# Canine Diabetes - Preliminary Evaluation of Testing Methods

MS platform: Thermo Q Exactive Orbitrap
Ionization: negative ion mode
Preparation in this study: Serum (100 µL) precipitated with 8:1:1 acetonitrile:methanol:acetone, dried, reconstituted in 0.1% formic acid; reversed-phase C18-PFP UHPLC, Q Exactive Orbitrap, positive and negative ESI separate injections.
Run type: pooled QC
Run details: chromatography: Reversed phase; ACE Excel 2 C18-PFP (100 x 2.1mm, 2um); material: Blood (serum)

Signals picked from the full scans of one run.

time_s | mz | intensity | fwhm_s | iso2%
907 | 177.0782 | 4.5e4 | 2 | -
907 | 172.0627 | 4.3e4 | 1 | -
907 | 187.0623 | 3.6e4 | 1 | -
907 | 121.0405 | 3.5e4 | 2 | -
907 | 184.0627 | 3.5e4 | 1 | -
907 | 898.4905 | 1.3e5 | 81 | -
908 | 269.2120 | 6.6e4 | 3 | -
908 | 130.0410 | 2.1e5 | 3 | -
908 | 147.0674 | 5.9e4 | 1 | -
908 | 134.0723 | 5.3e4 | 1 | -
908 | 175.0623 | 4.6e4 | 1 | -
908 | 172.0628 | 3.9e4 | 1 | -
908 | 119.0248 | 3.7e4 | 3 | -
908 | 155.0364 | 3.6e4 | 3 | -
908 | 186.0785 | 4.9e4 | 1 | -
909 | 816.5299 | 3.3e4 | 2 | -
909 | 116.8945 | 1.5e5 | 9 | -
910 | 132.0566 | 1.2e5 | 3 | -
910 | 143.0364 | 7.6e4 | 7 | -
910 | 149.0466 | 6.1e4 | 7 | -
910 | 90.0092 | 5.6e4 | 1 | -
910 | 144.0565 | 4.1e4 | 1 | -
910 | 95.0249 | 3.9e4 | 2 | -
910 | 205.9371 | 3.8e4 | 8 | -
910 | 98.9389 | 2.1e5 | 8 | -
910 | 116.7954 | 1.4e5 | 2 | -
910 | 117.0631 | 6.9e4 | 1 | -
911 | 881.6058 | 4.5e4 | 26 | -
912 | 125.0358 | 4.4e4 | 2 | -
912 | 112.9987 | 9.7e4 | 4 | -
912 | 838.5974 | 4.2e4 | 17 | -
913 | 895.5494 | 3.5e4 | 1 | -
913 | 159.0675 | 6.6e4 | 2 | -
913 | 186.0784 | 6.1e4 | 2 | -
914 | 134.0725 | 4.2e4 | 2 | -
914 | 189.0780 | 3.4e4 | 2 | -
914 | 147.0674 | 5.7e4 | 2 | -
914 | 116.7981 | 4.8e4 | 1 | -
914 | 104.0251 | 4.3e4 | 2 | -
914 | 194.9734 | 4.2e4 | 2 | -
914 | 198.0783 | 4.1e4 | 2 | -
914 | 98.9389 | 2.0e5 | 6 | -
914 | 80.9744 | 8.7e4 | 70 | -
914 | 925.5092 | 3.8e4 | 24 | -
916 | 116.9617 | 1.5e5 | 9 | -
916 | 90.0093 | 8.9e4 | 2 | -
916 | 158.0470 | 3.7e4 | 8 | -
916 | 116.7983 | 5.3e4 | 2 | -
916 | 875.5654 | 4.4e4 | 8 | -
917 | 108.0202 | 8.1e4 | 2 | -
917 | 147.0675 | 5.9e4 | 1 | -
917 | 159.0675 | 5.4e4 | 3 | -
917 | 82.0294 | 3.8e4 | 3 | -
917 | 125.0358 | 3.8e4 | 2 | -
917 | 173.0826 | 3.5e4 | 1 | -
917 | 82.0406 | 3.4e4 | 2 | -
917 | 120.0203 | 3.4e4 | 1 | -
917 | 117.0604 | 8.1e4 | 1 | -
917 | 149.0466 | 7.1e4 | 4 | -
917 | 138.0671 | 5.1e4 | 3 | -
917 | 150.0671 | 4.3e4 | 2 | -
917 | 172.0628 | 3.9e4 | 2 | -
917 | 134.0723 | 3.7e4 | 2 | -
917 | 95.0248 | 4.1e4 | 3 | -
918 | 90.0093 | 8.5e4 | 1 | -
918 | 104.0251 | 6.4e4 | 1 | -
918 | 142.0408 | 4.9e4 | 4 | -
918 | 144.0567 | 3.5e4 | 2 | -
918 | 161.0465 | 4.3e4 | 1 | -
918 | 191.0573 | 4.1e4 | 4 | -
918 | 116.8950 | 1.6e5 | 8 | -
918 | 83.9300 | 3.5e4 | 4 | -
919 | 117.0626 | 7.2e4 | 3 | -
919 | 116.9624 | 1.6e5 | 4 | -
919 | 116.7955 | 6.6e4 | 4 | -
919 | 132.0566 | 1.2e5 | 1 | -
919 | 186.0784 | 4.6e4 | 1 | -
919 | 147.0674 | 4.1e4 | 1 | -
919 | 175.0624 | 4.0e4 | 1 | -
919 | 134.0725 | 3.7e4 | 1 | -
920 | 90.0093 | 5.5e4 | 1 | -
920 | 104.0251 | 5.4e4 | 1 | -
921 | 186.0785 | 4.2e4 | 1 | -
921 | 173.0828 | 3.4e4 | 1 | -
921 | 134.0724 | 3.4e4 | 1 | -
922 | 117.0596 | 7.8e4 | 1 | -
923 | 116.7957 | 7.9e4 | 3 | -
923 | 83.9300 | 3.5e4 | 3 | -
923 | 316.7790 | 5.0e4 | 57 | -
924 | 98.9389 | 2.3e5 | 19 | -
924 | 117.0616 | 5.3e4 | 3 | -
924 | 112.9987 | 8.8e4 | 4 | -
925 | 116.9620 | 1.6e5 | 4 | -
925 | 111.0198 | 3.5e4 | 4 | -
925 | 130.0410 | 2.4e5 | 4 | 4
925 | 120.0567 | 2.0e5 | 4 | -
925 | 122.0360 | 1.8e5 | 3 | -
925 | 136.0515 | 1.7e5 | 3 | -
925 | 132.0566 | 1.4e5 | 3 | -
925 | 157.0519 | 1.4e5 | 1 | -
925 | 90.0093 | 1.3e5 | 1 | -
925 | 118.0409 | 1.2e5 | 4 | -
925 | 134.0359 | 1.2e5 | 4 | -
925 | 91.0297 | 1.0e5 | 6 | -
925 | 104.0252 | 1.0e5 | 1 | -
925 | 148.0517 | 1.0e5 | 5 | -
925 | 108.0202 | 9.8e4 | 2 | -
925 | 107.0250 | 9.4e4 | 3 | -
925 | 171.0674 | 8.9e4 | 1 | -
925 | 159.0675 | 8.0e4 | 2 | -
925 | 147.0674 | 6.7e4 | 2 | -
925 | 123.0564 | 6.4e4 | 5 | -
925 | 186.0784 | 6.4e4 | 3 | -
925 | 138.0671 | 5.9e4 | 3 | -
925 | 175.0625 | 5.8e4 | 2 | -
925 | 150.0671 | 5.8e4 | 1 | -
925 | 172.0629 | 5.7e4 | 4 | -
925 | 95.0249 | 5.4e4 | 1 | -
925 | 134.0724 | 5.3e4 | 1 | -
925 | 155.0363 | 4.8e4 | 2 | -
925 | 191.0573 | 4.6e4 | 3 | -
925 | 144.0567 | 4.5e4 | 1 | -
925 | 82.0294 | 4.4e4 | 1 | -
925 | 161.0466 | 4.3e4 | 2 | -
925 | 120.0203 | 4.2e4 | 3 | -
925 | 119.0248 | 4.0e4 | 1 | -
925 | 194.9736 | 3.9e4 | 2 | -
925 | 113.0354 | 3.8e4 | 2 | -
925 | 184.0628 | 3.7e4 | 3 | -
925 | 125.0358 | 3.7e4 | 4 | -
925 | 140.0467 | 3.5e4 | 3 | -
925 | 80.0249 | 3.5e4 | 2 | -
925 | 173.0828 | 3.5e4 | 2 | -
925 | 187.0624 | 3.4e4 | 2 | -
925 | 189.0781 | 3.4e4 | 4 | -
925 | 169.0520 | 3.3e4 | 2 | -
925 | 173.0466 | 3.3e4 | 4 | -
926 | 198.0783 | 4.4e4 | 2 | -
926 | 164.0465 | 4.3e4 | 2 | -
926 | 97.0406 | 4.2e4 | 1 | -
926 | 121.0405 | 4.0e4 | 2 | -
926 | 202.0733 | 3.6e4 | 3 | -
926 | 220.1468 | 6.5e4 | 3 | -
927 | 90.0093 | 8.4e4 | 3 | -
927 | 104.0251 | 8.3e4 | 2 | -
927 | 116.7983 | 4.7e4 | 2 | -
927 | 177.0783 | 3.9e4 | 1 | -
928 | 117.0600 | 9.4e4 | 2 | -
928 | 116.7956 | 8.2e4 | 1 | -
928 | 104.0252 | 6.9e4 | 2 | -
929 | 91.0297 | 1.1e5 | 12 | -
929 | 116.9618 | 1.6e5 | 2 | -
929 | 83.9300 | 3.6e4 | 8 | -
930 | 116.8946 | 1.7e5 | 2 | -
930 | 325.1841 | 3.9e4 | 10 | -
930 | 195.8109 | 3.8e4 | 5 | -
931 | 90.0093 | 7.9e4 | 1 | -
931 | 104.0251 | 6.3e4 | 2 | -
932 | 116.9619 | 1.6e5 | 38 | -
932 | 159.0674 | 9.0e4 | 2 | -
932 | 184.0627 | 4.5e4 | 5 | -
932 | 155.0363 | 4.1e4 | 4 | -
932 | 202.0734 | 4.0e4 | 2 | -
932 | 173.0467 | 3.5e4 | 2 | -
932 | 141.0208 | 3.4e4 | 2 | -
933 | 161.0466 | 4.6e4 | 3 | -
934 | 90.0093 | 4.5e4 | 1 | -
934 | 117.0603 | 1.1e5 | 4 | -
934 | 148.0517 | 1.0e5 | 4 | -
934 | 186.0785 | 9.0e4 | 1 | -
934 | 175.0623 | 7.0e4 | 1 | -
934 | 194.9735 | 6.2e4 | 1 | -
934 | 134.0724 | 5.9e4 | 1 | -
934 | 172.0628 | 5.3e4 | 1 | -
934 | 198.0784 | 4.7e4 | 1 | -
934 | 120.0203 | 4.4e4 | 3 | -
934 | 125.0358 | 4.4e4 | 4 | -
934 | 189.0779 | 4.2e4 | 1 | -
934 | 177.0782 | 3.9e4 | 1 | -
934 | 173.0826 | 3.6e4 | 2 | -
934 | 164.0465 | 3.5e4 | 4 | -
934 | 210.0783 | 3.3e4 | 1 | -
934 | 116.7985 | 6.9e4 | 4 | -
935 | 116.7952 | 9.8e4 | 2 | -
935 | 825.5478 | 7.5e4 | 41 | -
936 | 946.5792 | 5.2e4 | 8 | -
936 | 824.5447 | 1.3e5 | 65 | -
938 | 112.9986 | 1.1e5 | 18 | -
938 | 148.0516 | 9.7e4 | 2 | -
938 | 186.0783 | 6.8e4 | 1 | -
938 | 147.0674 | 6.4e4 | 2 | -
938 | 159.0675 | 5.8e4 | 3 | -
938 | 194.9735 | 5.4e4 | 1 | -
938 | 144.0567 | 4.3e4 | 2 | -
938 | 177.0781 | 3.5e4 | 4 | -
939 | 90.0093 | 4.3e4 | 2 | -
939 | 138.0672 | 6.4e4 | 2 | -
939 | 104.0252 | 5.4e4 | 2 | -
939 | 172.0628 | 5.4e4 | 2 | -
939 | 150.0670 | 5.2e4 | 3 | -
939 | 175.0624 | 5.1e4 | 1 | -
939 | 191.0572 | 4.7e4 | 2 | -
939 | 184.0628 | 4.3e4 | 1 | -
939 | 119.0247 | 4.3e4 | 2 | -
939 | 155.0363 | 4.2e4 | 1 | -
939 | 134.0724 | 4.2e4 | 5 | -
939 | 314.0788 | 8.2e4 | 4 | -
939 | 315.0756 | 5.1e4 | 4 | -
939 | 583.1392 | 3.8e4 | 2 | -
940 | 223.0279 | 7.7e4 | 4 | -
940 | 117.0581 | 3.8e4 | 2 | -
940 | 240.0596 | 1.1e5 | 3 | -
940 | 581.1403 | 9.1e4 | 3 | -
940 | 241.0560 | 7.5e4 | 3 | -
940 | 119.9330 | 6.0e4 | 178 | -
940 | 91.0216 | 4.2e4 | 4 | -
941 | 159.0675 | 4.1e4 | 1 | -
941 | 104.0251 | 7.0e4 | 1 | -
941 | 95.0248 | 4.8e4 | 1 | -
941 | 90.0093 | 1.2e5 | 1 | -
941 | 91.0298 | 1.1e5 | 8 | -
941 | 117.0602 | 1.1e5 | 5 | -
941 | 83.9301 | 4.1e4 | 5 | -
942 | 90.0094 | 1.1e5 | 1 | -
942 | 104.0252 | 8.3e4 | 1 | -
942 | 172.0628 | 3.6e4 | 1 | -
942 | 113.0354 | 3.3e4 | 1 | -
942 | 82.0293 | 4.4e4 | 1 | -
942 | 80.0249 | 3.7e4 | 2 | -
943 | 116.7979 | 8.7e4 | 2 | -
943 | 324.8338 | 3.6e4 | 8 | -
943 | 176.8590 | 6.0e4 | 109 | -
943 | 186.0785 | 5.5e4 | 1 | -
943 | 175.0623 | 5.1e4 | 1 | -
944 | 147.0674 | 5.2e4 | 1 | -
944 | 155.0364 | 4.9e4 | 1 | -
944 | 332.8464 | 4.5e4 | 18 | -
944 | 116.7954 | 1.1e5 | 2 | -
945 | 159.0674 | 7.2e4 | 2 | -
945 | 104.0252 | 4.0e4 | 2 | -
945 | 117.0626 | 6.6e4 | 1 | -
945 | 264.8590 | 5.0e4 | 69 | -
945 | 90.0093 | 6.4e4 | 2 | -
945 | 112.9988 | 8.2e4 | 2 | -
945 | 194.9736 | 5.9e4 | 2 | -
945 | 202.0731 | 3.8e4 | 1 | -
945 | 190.0734 | 3.6e4 | 3 | -
946 | 174.8635 | 1.4e5 | 175 | -
946 | 338.7609 | 3.5e4 | 14 | -
946 | 212.9107 | 1.5e5 | 159 | -
946 | 258.9157 | 3.8e4 | 5 | -
946 | 128.8814 | 4.4e4 | 22 | -
946 | 161.9136 | 3.7e4 | 13 | -
947 | 102.9325 | 2.5e5 | 170 | -
947 | 258.8449 | 4.0e4 | 5 | -
947 | 90.0093 | 7.7e4 | 2 | -
947 | 198.8971 | 4.7e4 | 20 | -
947 | 162.9310 | 2.4e5 | 38 | -
947 | 142.9241 | 3.8e4 | 38 | -
947 | 97.0406 | 3.8e4 | 2 | -
947 | 196.9023 | 3.7e4 | 9 | -
947 | 137.8917 | 2.4e5 | 39 | -
947 | 83.9300 | 3.6e4 | 5 | -
948 | 104.0252 | 6.7e4 | 2 | -
948 | 375.1322 | 3.3e4 | 3 | -
948 | 98.9389 | 2.5e5 | 12 | -
948 | 122.0360 | 2.4e5 | 1 | -
948 | 157.0518 | 2.3e5 | 1 | -
948 | 136.0515 | 2.2e5 | 1 | -
948 | 132.0567 | 2.2e5 | 1 | -
948 | 163.0625 | 2.2e5 | 1 | -
948 | 118.0409 | 2.1e5 | 1 | -
948 | 205.9661 | 1.8e5 | 2 | -
948 | 134.0359 | 1.5e5 | 1 | -
948 | 148.0516 | 1.5e5 | 1 | -
948 | 124.0516 | 1.5e5 | 1 | -
948 | 159.0675 | 1.3e5 | 1 | -
948 | 171.0675 | 1.3e5 | 1 | -
948 | 143.0363 | 1.2e5 | 16 | -
948 | 108.0202 | 1.1e5 | 2 | -
948 | 147.0675 | 1.1e5 | 1 | -
948 | 186.0784 | 1.1e5 | 1 | -
948 | 107.0250 | 9.7e4 | 2 | -
948 | 149.0466 | 9.4e4 | 3 | -
948 | 172.0628 | 8.4e4 | 1 | -
948 | 198.0784 | 8.3e4 | 1 | -
948 | 155.0363 | 7.8e4 | 1 | -
948 | 138.0671 | 7.6e4 | 1 | -
948 | 175.0624 | 7.6e4 | 1 | -
948 | 134.0725 | 7.4e4 | 1 | -
948 | 105.0454 | 7.4e4 | 10 | -
948 | 191.0573 | 7.2e4 | 1 | -
948 | 123.0563 | 7.0e4 | 1 | -
948 | 142.0409 | 6.8e4 | 10 | -
948 | 150.0671 | 6.5e4 | 1 | -
948 | 144.0566 | 6.5e4 | 1 | -
948 | 120.0203 | 6.1e4 | 1 | -
948 | 119.0248 | 6.1e4 | 2 | -
948 | 187.0624 | 6.0e4 | 2 | -
948 | 184.0629 | 5.9e4 | 1 | -
948 | 189.0781 | 5.9e4 | 1 | -
948 | 161.0467 | 5.9e4 | 1 | -
948 | 202.0732 | 5.9e4 | 1 | -
948 | 141.0207 | 5.6e4 | 1 | -
948 | 177.0782 | 5.6e4 | 1 | -
948 | 158.0471 | 5.4e4 | 6 | -
948 | 162.0673 | 5.3e4 | 2 | -
948 | 173.0466 | 5.2e4 | 1 | -
948 | 173.0828 | 5.1e4 | 1 | -
948 | 164.0465 | 4.9e4 | 1 | -
948 | 121.0406 | 4.8e4 | 1 | -
948 | 210.0784 | 4.7e4 | 2 | -
948 | 161.0830 | 4.7e4 | 1 | -
948 | 160.0516 | 4.5e4 | 2 | -
948 | 225.0894 | 4.4e4 | 1 | -
948 | 169.0519 | 4.3e4 | 1 | -
948 | 160.0629 | 4.3e4 | 1 | -
948 | 182.0468 | 4.1e4 | 1 | -
948 | 196.0627 | 4.0e4 | 1 | -
948 | 213.0893 | 3.8e4 | 2 | -
948 | 156.0566 | 3.7e4 | 1 | -
948 | 147.0311 | 3.7e4 | 2 | -
948 | 146.0723 | 3.6e4 | 2 | -
948 | 183.0675 | 3.6e4 | 1 | -
948 | 133.0407 | 3.5e4 | 1 | -
948 | 170.0473 | 3.5e4 | 2 | -
948 | 200.0580 | 3.5e4 | 2 | -
948 | 185.9159 | 1.0e5 | 143 | -
948 | 117.0613 | 8.0e4 | 4 | -
948 | 194.9735 | 5.6e4 | 4 | -
948 | 125.0358 | 4.6e4 | 2 | -
949 | 116.9636 | 1.4e5 | 13 | -
949 | 167.8366 | 1.1e5 | 122 | -
949 | 116.7955 | 6.1e4 | 2 | -
949 | 82.0295 | 3.9e4 | 1 | -
950 | 214.8592 | 1.6e5 | 152 | -
950 | 83.9300 | 3.8e4 | 13 | -
950 | 180.8399 | 4.0e4 | 32 | -
950 | 119.9240 | 5.5e4 | 28 | -
951 | 194.9057 | 2.3e5 | 232 | -
951 | 138.9706 | 3.4e4 | 10 | -
951 | 299.9191 | 3.3e4 | 7 | -
951 | 328.9036 | 7.0e4 | 83 | -
952 | 148.0516 | 9.2e4 | 1 | -
952 | 150.0671 | 4.9e4 | 2 | -
952 | 144.0567 | 4.3e4 | 1 | -
952 | 134.0724 | 4.1e4 | 3 | -
952 | 198.0782 | 3.9e4 | 1 | -
952 | 195.9057 | 4.3e4 | 19 | -
953 | 91.0297 | 9.8e4 | 10 | -
953 | 286.8409 | 9.7e4 | 115 | -
953 | 90.0093 | 6.1e4 | 1 | -
953 | 161.0467 | 3.5e4 | 1 | -
953 | 113.9265 | 7.6e4 | 205 | -
953 | 254.8517 | 6.1e4 | 105 | -
953 | 260.9160 | 1.8e5 | 302 | -
953 | 200.8589 | 5.0e4 | 96 | -
953 | 191.0571 | 4.9e4 | 2 | -
953 | 150.0307 | 3.9e4 | 1 | -
954 | 90.0093 | 9.8e4 | 1 | -
954 | 104.0251 | 8.4e4 | 2 | -
954 | 159.0674 | 8.1e4 | 2 | -
954 | 186.0784 | 7.0e4 | 1 | -
954 | 198.0784 | 4.6e4 | 3 | -
954 | 155.0362 | 4.3e4 | 1 | -
954 | 82.0294 | 4.1e4 | 1 | -
954 | 202.0733 | 3.9e4 | 4 | -
954 | 113.0353 | 3.7e4 | 2 | -
954 | 170.0472 | 3.6e4 | 2 | -
954 | 121.0405 | 3.4e4 | 3 | -
954 | 189.0781 | 3.4e4 | 2 | -
954 | 112.9987 | 1.1e5 | 3 | -
954 | 171.8314 | 7.0e4 | 49 | -
954 | 95.0248 | 5.1e4 | 2 | -
955 | 354.8285 | 4.0e4 | 22 | -
955 | 137.9668 | 3.8e4 | 21 | -
955 | 220.8489 | 1.7e5 | 174 | -
955 | 252.9032 | 9.0e4 | 199 | -
955 | 98.9389 | 2.5e5 | 12 | -
955 | 533.1820 | 3.4e4 | 6 | -
955 | 150.9163 | 7.3e4 | 267 | -
956 | 104.9287 | 1.2e5 | 252 | -
956 | 318.7788 | 6.2e4 | 74 | -
956 | 257.8454 | 1.2e5 | 130 | -
956 | 102.9376 | 6.1e4 | 10 | -
956 | 284.8413 | 4.6e4 | 58 | -
957 | 288.8367 | 4.1e4 | 17 | -
958 | 90.0093 | 8.2e4 | 1 | -
958 | 104.0251 | 7.4e4 | 1 | -
958 | 135.0311 | 3.3e4 | 3 | -
959 | 117.0602 | 1.3e5 | 2 | -
959 | 219.8532 | 6.2e4 | 85 | -
960 | 122.0360 | 2.4e5 | 1 | -
960 | 132.0566 | 2.1e5 | 1 | -
960 | 134.0359 | 1.7e5 | 2 | -
960 | 148.0517 | 1.7e5 | 1 | -
960 | 159.0675 | 1.5e5 | 1 | -
960 | 171.0674 | 1.4e5 | 1 | -
960 | 172.0628 | 1.1e5 | 1 | -
960 | 186.0784 | 1.0e5 | 2 | -
